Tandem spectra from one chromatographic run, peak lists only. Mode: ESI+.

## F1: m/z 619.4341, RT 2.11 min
Product m/z|RA
245.9362|13
288.9383|14
309.9434|18
333.1509|32
335.1671|83
336.1672|32
337.1764|35
338.1844|15
339.2235|33
351.1637|14
353.1764|17
355.1897|41
393.9731|30
411.9799|15
413.9744|30
415.9745|21
455.9855|32
475.9993|28
477.9888|41
540.0092|100
541.0065|14
558.0226|36

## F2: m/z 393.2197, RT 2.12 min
Product m/z|RA
79.0269|23
91.0556|19
149.0231|63
183.0097|20
185.0085|20
223.1231|20
238.0639|20
265.0804|22
307.1363|37
309.1498|49
311.1680|64
312.1714|20
325.1508|24
327.1602|71
329.1778|100
330.1795|21
335.1721|22
337.1800|39
345.1877|19
347.1836|43
365.1914|27
367.1974|19

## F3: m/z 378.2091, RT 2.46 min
Product m/z|RA
113.9758|17
141.0008|17
146.9881|22
151.0214|19
155.0129|18
163.0255|23
165.0046|19
166.9789|18
171.0136|19
175.0143|18
183.0117|19
187.0049|16
211.0482|18
313.2046|18
317.1817|19
333.1540|39
335.1665|100
336.1707|24
337.1868|28
353.1778|32
355.1973|64
357.2235|19

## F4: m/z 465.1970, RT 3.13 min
Product m/z|RA
81.0691|10
116.9752|9
159.1142|9
160.8137|8
170.9170|8
171.0366|8
177.0997|8
196.0480|8
213.0855|8
229.0791|26
243.1083|9
247.0827|8
321.2195|11
331.2137|9
335.1699|14
341.2188|8
355.1995|9
357.2227|10
407.1897|45
424.2664|10
450.2251|8
465.1971|100

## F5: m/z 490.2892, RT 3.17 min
Product m/z|RA
87.0437|16
89.0621|17
103.0395|100
133.0857|47
147.0662|25
171.0367|12
175.0946|15
177.1129|11
191.0946|14
199.0667|14
207.1045|12
211.0658|12
229.0758|19
229.1238|11
247.0859|32
313.2028|16
317.1866|12
319.1935|23
333.1526|17
335.1813|14
337.2124|31
339.2162|12

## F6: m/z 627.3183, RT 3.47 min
Product m/z|RA
95.0841|9
110.0623|9
163.1525|10
172.9956|8
197.0496|9
265.0283|10
279.2335|10
302.1977|9
305.2149|9
319.1880|9
334.1495|10
337.2016|11
341.2490|16
349.2318|9
357.1573|9
361.2096|10
362.2013|10
370.1548|11
453.2632|10
624.0220|16
625.0463|17
627.3196|100

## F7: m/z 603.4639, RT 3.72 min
Product m/z|RA
118.0389|11
155.0351|12
302.2880|11
318.1815|16
319.1952|25
320.1975|17
321.2123|55
322.2158|16
323.0402|14
326.2061|14
335.1602|17
335.1919|30
336.2105|12
337.2062|100
338.2116|31
339.2206|69
340.2270|16
356.2099|12
357.2332|17
368.2495|11
394.1710|12
511.9435|11

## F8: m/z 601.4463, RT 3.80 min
Product m/z|RA
207.1111|11
211.0661|14
243.1001|11
317.1772|38
319.1887|39
320.2483|10
321.2043|18
333.1931|12
335.1888|19
336.1926|16
337.2030|100
338.2083|21
338.2453|14
339.2203|76
340.2301|18
341.2380|15
343.1996|14
354.7908|13
355.2094|18
357.2309|24
358.2561|11
592.3048|11

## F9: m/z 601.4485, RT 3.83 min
Product m/z|RA
97.9666|12
121.1047|12
163.0273|15
223.1140|13
229.0677|16
317.1810|43
318.1869|14
319.1949|71
321.2095|27
322.2178|27
335.1900|42
336.1865|18
337.2049|100
338.2144|29
339.2224|73
340.2225|17
341.2053|20
345.2043|20
355.2154|21
357.2370|16
357.2889|12
359.2077|14

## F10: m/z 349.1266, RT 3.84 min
Product m/z|RA
84.9549|10
110.9798|10
123.0428|10
141.0452|10
152.1086|11
169.0162|9
173.0690|15
175.1042|9
181.0542|10
185.1097|10
198.9602|9
201.0922|11
229.0762|12
239.1403|10
259.1219|10
276.0607|10
283.1202|9
301.1760|9
319.2001|9
323.1329|9
327.1616|16
349.1266|100

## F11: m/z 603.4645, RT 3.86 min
Product m/z|RA
194.0146|14
312.9663|14
318.1800|34
319.1943|41
320.1942|29
321.2075|50
322.2093|23
323.2010|15
334.6937|13
335.1774|16
337.1565|13
337.2056|94
338.2027|29
339.2193|100
339.2750|14
339.3008|15
340.2260|27
341.2172|21
347.2147|14
355.2181|16
421.6552|13
494.7123|15

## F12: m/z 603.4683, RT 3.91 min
Product m/z|RA
273.0866|8
296.0820|9
301.1899|9
303.1145|9
313.2161|9
317.1815|12
318.1739|12
319.1942|49
320.1920|17
321.2084|26
323.1974|12
324.2058|10
335.1874|20
336.1828|8
337.2025|74
338.2078|24
339.2201|100
340.2267|14
344.1971|11
355.1808|11
355.2162|14
394.1157|8

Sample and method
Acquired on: maXis
Sample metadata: run type: blank
Dataset: Cave Bacteria Metabolic Profiling
Tags: Cave Bacteria
Repository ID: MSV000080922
